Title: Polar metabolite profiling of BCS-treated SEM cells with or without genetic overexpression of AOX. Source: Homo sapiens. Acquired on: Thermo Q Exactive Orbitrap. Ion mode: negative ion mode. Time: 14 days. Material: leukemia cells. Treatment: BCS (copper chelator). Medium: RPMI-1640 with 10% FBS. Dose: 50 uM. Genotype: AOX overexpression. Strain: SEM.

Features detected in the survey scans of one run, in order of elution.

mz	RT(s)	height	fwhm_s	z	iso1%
123.015	438	7.2e5	39	-	-
185.112	438	1.2e5	59	-	-
371.974	438	6.7e4	22	-	-
159.030	438	5.4e4	18	-	-
112.988	439	4.8e5	6	-	-
380.986	439	3.9e5	33	1	22
115.059	439	3.2e5	13	-	-
229.986	439	2.5e5	4	1	16
350.976	439	1.8e5	4	-	-
215.020	439	1.7e5	9	-	-
460.078	439	1.3e5	17	-	-
228.013	439	1.2e5	3	-	-
390.048	439	1.2e5	18	-	-
183.103	439	8.6e4	56	-	-
124.018	439	6.5e4	18	-	-
122.033	439	6.3e4	13	-	-
443.013	439	6.0e4	20	-	-
100.004	439	5.5e4	45	-	-
396.961	440	1.2e6	3	-	-
308.981	440	9.1e4	3	-	-
339.200	440	8.4e4	40	1	23
120.070	441	9.2e5	13	-	-
138.002	441	7.1e5	21	-	-
461.074	441	5.1e5	18	-	-
265.056	441	2.4e5	12	-	-
479.085	441	1.5e5	17	-	-
303.035	441	1.3e5	21	-	-
144.111	441	1.0e5	122	-	-
135.945	441	1.0e5	71	-	-
144.030	441	8.8e4	48	-	-
243.051	441	8.7e4	15	-	-
249.170	441	7.4e4	51	-	-
303.045	441	6.7e4	25	-	-
192.088	441	6.0e4	10	-	-
172.142	441	5.9e4	15	-	-
125.024	441	5.6e4	16	-	-
221.030	441	5.5e4	17	-	-
130.051	441	5.4e4	33	-	-
227.093	441	5.3e4	10	-	-
379.978	442	1.1e5	26	-	-
75.009	442	9.7e5	67	-	-
166.054	442	3.7e5	53	-	-
335.038	442	5.9e4	15	-	-
527.043	442	5.5e4	32	-	-
143.108	444	8.8e5	6	-	-
171.030	444	6.9e5	23	-	-
151.061	444	3.4e5	13	-	-
223.028	444	2.0e5	61	-	-
168.009	444	1.8e5	29	-	-
254.015	444	1.8e5	35	-	-
351.074	444	9.9e4	11	-	-
153.019	444	8.8e4	29	-	-
149.010	444	7.6e4	49	-	-
130.999	444	5.9e4	39	-	-
462.077	445	9.6e4	13	-	-
263.066	445	6.5e4	14	-	-
112.988	445	5.1e5	6	-	-
356.998	445	1.4e5	33	-	-
197.977	445	1.1e5	18	-	-
182.995	445	9.1e4	30	-	-
476.085	445	8.9e4	17	-	-
469.084	445	6.2e4	18	-	-
173.118	445	5.6e4	32	-	-
201.077	445	5.1e4	50	-	-
355.052	446	1.4e5	14	1	19
297.047	447	3.6e5	53	-	-
453.089	447	8.5e4	18	-	-
531.116	447	8.1e4	12	-	-
419.068	447	6.5e4	44	-	-
179.035	447	5.0e4	9	-	-
305.032	448	1.4e5	12	-	-
80.965	448	6.6e5	55	-	-
138.986	448	5.8e5	6	-	-
275.013	448	3.1e5	4	-	-
362.993	448	2.9e5	4	-	-
229.986	448	2.5e5	4	-	-
274.000	448	2.4e5	4	-	-
426.937	448	1.9e5	3	-	-
586.992	448	1.5e5	3	-	-
276.987	448	1.4e5	3	-	-
260.993	448	1.3e5	4	-	-
228.012	448	1.1e5	3	-	-
168.984	448	8.4e4	53	-	-
625.951	448	8.3e4	5	-	-
155.071	448	8.3e4	56	-	-
330.047	448	7.7e4	5	-	-
375.074	448	6.8e4	12	-	-
211.134	448	6.0e4	6	-	-
398.058	448	5.6e4	26	-	-
321.985	448	5.6e4	5	-	-
406.044	450	2.3e5	24	-	-
189.091	450	1.5e5	12	-	-
487.094	450	7.8e4	17	-	-
106.023	450	5.2e4	18	-	-
219.968	450	5.2e4	24	-	-
206.031	451	9.6e5	29	1	8
71.014	451	2.7e5	32	-	-
127.076	451	1.0e5	73	-	-
291.008	451	7.0e4	24	-	-
424.054	451	7.0e4	17	-	-
155.108	451	7.0e4	50	-	-
81.046	451	5.9e4	44	-	-
149.046	453	1.1e5	21	-	-
108.004	453	9.9e4	52	-	-
212.076	453	8.1e4	17	-	-
191.011	453	5.6e4	8	-	-
111.045	453	5.5e4	27	-	-
112.988	454	5.7e5	9	-	-
197.977	454	1.2e5	17	-	-
260.992	454	1.0e5	6	-	-
127.040	454	7.2e4	52	-	-
425.057	454	7.0e4	12	-	-
183.012	454	5.6e4	44	-	-
198.060	454	5.3e4	32	-	-
785.157	454	5.1e4	6	-	-
573.117	455	5.5e4	8	-	-
381.031	456	2.2e5	44	1	12
408.059	456	1.9e5	53	-	-
321.046	456	1.2e5	39	1	8
423.038	456	8.5e4	21	-	-
133.087	456	6.2e4	50	-	-
225.150	456	5.3e4	11	-	-
236.005	456	5.1e4	14	-	-
313.004	457	5.2e4	32	-	-
784.155	457	1.8e5	9	-	-
162.041	457	1.7e5	36	-	-
166.040	457	8.9e4	50	-	-
427.054	457	8.7e4	32	-	-
204.088	457	8.6e4	15	-	-
405.048	457	7.8e4	20	-	-
170.993	457	6.7e4	20	-	-
407.063	457	6.2e4	8	-	-
194.991	457	5.1e4	26	-	-
102.056	457	5.1e4	41	-	-
390.982	459	9.8e4	35	1	11
122.033	459	5.8e4	18	-	-
112.988	460	5.4e5	9	-	-
93.034	460	1.9e5	55	-	-
235.170	460	1.2e5	48	-	-
93.001	460	8.3e4	50	-	-
113.061	460	7.9e4	49	-	-
93.019	460	7.7e4	52	-	-
100.986	460	7.4e4	45	-	-
198.954	460	5.4e4	14	-	-
365.036	462	1.8e5	38	-	-
261.149	462	9.0e4	53	-	-
143.108	462	9.6e5	6	-	-
87.009	462	9.4e5	48	-	-
193.072	462	1.1e5	12	-	-
371.066	462	1.1e5	56	-	-
168.009	462	1.1e5	24	-	-
198.986	462	9.6e4	55	-	-
161.046	462	7.9e4	38	-	-
141.019	462	7.8e4	42	-	-
172.142	462	5.4e4	31	-	-
227.129	462	5.2e4	12	-	-
401.057	463	3.4e5	51	-	-
197.996	463	1.1e5	41	-	-
197.994	463	1.0e5	38	-	-
364.053	463	8.7e4	35	-	-
129.030	463	8.3e4	65	-	-
200.986	463	8.0e4	42	-	-
426.070	463	7.9e4	14	-	-
505.064	463	5.1e4	18	-	-
347.026	465	4.0e5	35	1	14
323.062	465	2.5e5	23	1	12
143.108	465	9.8e5	9	-	-
259.046	465	1.5e5	41	-	-
197.978	465	1.1e5	23	-	-
113.024	465	9.8e4	54	-	-
152.981	465	9.5e4	45	-	-
103.040	465	7.3e4	56	-	-
172.025	465	5.3e4	27	-	-
382.063	466	8.1e4	21	-	-
229.986	467	2.3e5	3	-	-
145.051	467	1.7e5	139	-	-
274.000	467	1.7e5	5	-	-
249.150	467	1.3e5	52	-	-
350.975	467	1.2e5	3	-	-
80.917	467	9.1e4	6	-	-
341.833	467	6.8e4	7	-	-
321.001	467	6.5e4	5	-	-
99.045	467	6.3e4	47	-	-
153.991	467	6.1e4	6	-	-
245.043	467	5.4e4	9	-	-
201.040	468	1.2e5	26	-	-
163.113	468	7.0e4	38	-	-
191.039	468	7.0e4	43	-	-
271.949	468	6.0e4	12	-	-
116.080	468	5.8e4	48	-	-
336.327	468	5.5e4	46	-	-
176.028	468	5.0e4	17	-	-
272.944	470	1.0e6	11	1	6
270.946	470	9.5e5	11	-	-
365.993	470	5.8e5	26	-	-
379.069	470	1.4e5	17	-	-
179.056	470	1.2e5	20	-	-
92.022	470	1.0e5	50	-	-
88.988	470	8.9e4	48	-	-
141.092	470	8.9e4	51	-	-
96.009	470	7.7e4	27	-	-
86.025	470	7.6e4	44	-	-
397.080	470	7.0e4	12	-	-
387.018	470	6.5e4	6	-	-
142.015	470	6.3e4	9	-	-
125.061	470	5.4e4	14	-	-
364.991	471	7.8e5	3	-	-
426.937	471	2.8e5	3	-	-
260.992	471	2.7e5	5	-	-
229.986	471	1.7e5	3	-	-
350.976	471	1.7e5	3	-	-
362.993	471	1.6e5	3	-	-
586.992	471	1.6e5	6	-	-
276.987	471	1.3e5	6	-	-
584.977	471	1.0e5	6	-	-
274.000	471	1.0e5	3	-	-
205.160	471	1.2e5	56	-	-
78.919	471	1.2e5	14	-	-
578.931	471	1.1e5	9	-	-
199.134	471	9.2e4	50	-	-
112.999	471	5.8e4	35	-	-
331.048	471	5.6e4	21	-	-
228.205	471	5.2e4	6	-	-
169.123	471	5.2e4	27	-	-
130.015	473	6.5e5	29	-	-
200.174	473	8.5e4	94	-	-
297.883	473	6.7e4	18	-	-
122.033	473	6.0e4	14	-	-
112.988	474	5.2e5	8	-	-
295.885	474	9.0e4	13	-	-
298.047	474	7.2e4	55	-	-
74.991	476	1.6e5	53	-	-
159.103	476	7.6e4	85	-	-
241.145	476	6.0e4	55	-	-
173.118	476	5.6e4	14	-	-
111.045	476	5.2e4	24	-	-
351.074	477	1.5e5	12	1	17
364.041	477	2.1e5	18	-	-
111.020	477	1.7e5	12	-	-
96.977	477	1.0e5	52	-	-
112.988	479	5.3e5	5	-	-
163.017	479	1.0e5	6	-	-
197.978	479	8.2e4	18	-	-
197.996	479	7.3e4	9	-	-
396.961	480	8.7e5	3	-	-
257.981	480	8.5e5	3	1	15
287.052	480	5.4e5	10	1	13
380.065	480	2.1e5	15	-	-
308.980	480	6.3e4	3	-	-
381.049	480	9.4e5	15	-	-
380.052	480	2.9e5	14	-	-
378.049	480	2.2e5	14	-	-
362.054	480	1.4e5	21	-	-
160.991	480	1.1e5	14	-	-
377.053	480	1.0e5	6	-	-
366.996	480	9.4e4	18	-	-
393.049	480	8.4e4	24	-	-
226.987	480	7.1e4	6	-	-
379.032	480	5.4e4	17	-	-
362.041	481	4.8e5	20	-	-
344.978	481	5.6e4	36	-	-
71.014	482	2.9e5	8	-	-
373.063	482	2.6e5	15	-	-
220.983	482	2.4e5	14	-	-
173.093	482	6.5e4	6	-	-
361.058	482	5.7e4	13	-	-
144.030	482	5.4e4	6	-	-
361.022	482	5.2e4	5	-	-
349.014	483	3.5e5	10	1	18
337.047	483	3.9e5	11	-	-
197.808	483	3.1e5	20	-	-
259.984	483	2.1e5	3	-	-
377.034	483	1.9e5	16	-	-
305.024	483	1.8e5	9	-	-
382.051	483	1.5e5	13	-	-
258.023	483	1.4e5	3	-	-
367.070	483	1.4e5	9	-	-
396.971	483	1.2e5	5	-	-
258.985	483	1.1e5	3	-	-
394.009	483	7.1e4	12	-	-
395.044	484	1.1e5	16	-	-
257.041	484	8.3e4	8	-	-
359.048	484	5.9e4	9	-	-
349.039	485	7.1e5	10	1	11
167.021	485	3.6e5	9	-	-
163.017	485	3.4e5	8	-	-
195.051	485	3.1e5	14	-	-
266.998	485	2.3e5	15	-	-
331.054	485	1.3e5	8	-	-
103.000	485	1.1e5	6	-	-
535.053	485	9.6e4	8	-	-
374.113	485	8.0e4	8	-	-
421.074	485	6.0e4	6	-	-
291.053	486	2.6e5	8	1	9
290.057	486	5.0e4	11	-	-
211.001	486	5.5e5	11	-	-
369.013	486	3.1e5	6	1	17
329.073	486	2.2e5	7	-	-
353.036	486	1.9e5	11	-	-
315.033	486	1.9e5	18	-	-
173.082	486	1.5e5	23	-	-
446.990	486	1.1e5	7	1	16
133.014	486	1.0e5	43	-	-
189.021	486	8.9e4	12	-	-
222.981	486	8.6e4	9	-	-
365.013	486	8.0e4	9	-	-
431.031	486	6.7e4	14	-	-
507.010	486	6.6e4	8	-	-
266.002	486	6.3e4	9	-	-
366.057	486	6.3e4	12	-	-
364.991	488	5.1e5	4	-	-
259.984	488	3.3e5	3	-	-
299.062	488	2.3e5	8	-	-
260.992	488	1.9e5	5	-	-
275.013	488	1.8e5	3	-	-
357.056	488	1.3e5	14	-	-
321.045	488	1.2e5	13	-	-
276.987	488	1.2e5	3	-	-
364.057	488	1.1e5	7	-	-
105.008	488	1.1e5	12	-	-
262.062	488	1.1e5	8	-	-
247.027	488	6.4e4	8	-	-
381.989	488	5.6e4	12	-	-
340.078	488	5.4e4	6	-	-
336.062	489	7.8e5	8	-	-
263.058	489	3.7e5	6	-	-
426.937	489	2.1e5	6	-	-
293.069	489	8.0e4	8	-	-
418.995	489	5.8e4	9	-	-
308.067	489	1.0e6	5	-	-
104.007	489	4.4e5	11	-	-
328.060	489	4.2e5	9	-	-
365.054	489	4.0e5	15	-	-
163.032	489	3.9e5	9	-	-
339.075	489	3.9e5	6	-	-
380.986	489	3.3e5	9	-	-
195.811	489	2.8e5	17	-	-
357.068	489	2.6e5	8	-	-
341.019	489	2.1e5	6	-	-
362.993	489	2.0e5	5	-	-
199.805	489	1.8e5	15	-	-
132.868	489	1.3e5	15	-	-
351.056	489	9.8e4	9	-	-
383.065	489	8.9e4	12	-	-
338.078	489	8.6e4	9	-	-
325.059	489	7.0e4	5	-	-
157.037	489	6.8e4	12	-	-
226.904	489	6.0e4	8	-	-
345.068	489	5.5e4	6	-	-
84.009	489	5.1e4	9	-	-
351.074	491	5.6e4	10	-	-
87.009	491	1.1e6	9	-	-
213.982	491	6.0e5	65	-	-
177.040	491	5.1e5	12	-	-
230.998	491	1.8e5	11	-	-
227.006	491	1.6e5	11	-	-
161.026	491	1.3e5	9	-	-
313.023	491	1.3e5	6	-	-
189.040	491	8.5e4	6	-	-
369.068	491	7.7e4	11	-	-
192.988	491	7.5e4	6	-	-
249.171	491	6.9e4	6	-	-
431.057	491	6.7e4	6	-	-
358.071	491	6.5e4	4	-	-
163.004	491	6.3e4	8	-	-
229.012	491	6.1e4	6	-	-
561.988	491	5.8e4	8	-	-
196.065	491	5.2e4	9	-	-
353.054	492	5.9e5	9	1	12
350.054	492	1.6e5	9	-	-
349.057	492	6.7e4	12	-	-
71.014	492	5.0e5	11	-	-
241.012	492	2.0e5	16	-	-
303.002	492	1.7e5	7	-	-
352.056	492	1.4e5	10	-	-
271.067	492	1.3e5	6	-	-
227.015	492	1.2e5	17	-	-
338.973	492	1.1e5	7	-	-
325.095	492	1.1e5	7	-	-
353.088	492	1.1e5	9	-	-
329.061	492	1.0e5	12	-	-
589.031	492	9.3e4	4	-	-
227.087	492	9.1e4	12	-	-
382.965	492	8.9e4	18	-	-
405.007	492	8.0e4	12	-	-
321.064	492	7.7e4	4	-	-
563.045	492	7.5e4	12	-	-
643.005	492	7.3e4	6	-	-
315.057	492	6.8e4	6	-	-
108.004	492	6.5e4	6	-	-
269.014	492	6.2e4	12	-	-
333.062	492	5.6e4	7	-	-
246.020	494	1.5e5	12	-	-
228.010	494	1.0e5	23	-	-
174.013	494	4.7e5	26	-	-
124.988	494	3.0e5	15	-	-
217.048	494	2.9e5	10	-	-
72.993	494	1.8e5	48	-	-
185.969	494	1.8e5	13	-	-
342.980	494	1.5e5	10	-	-
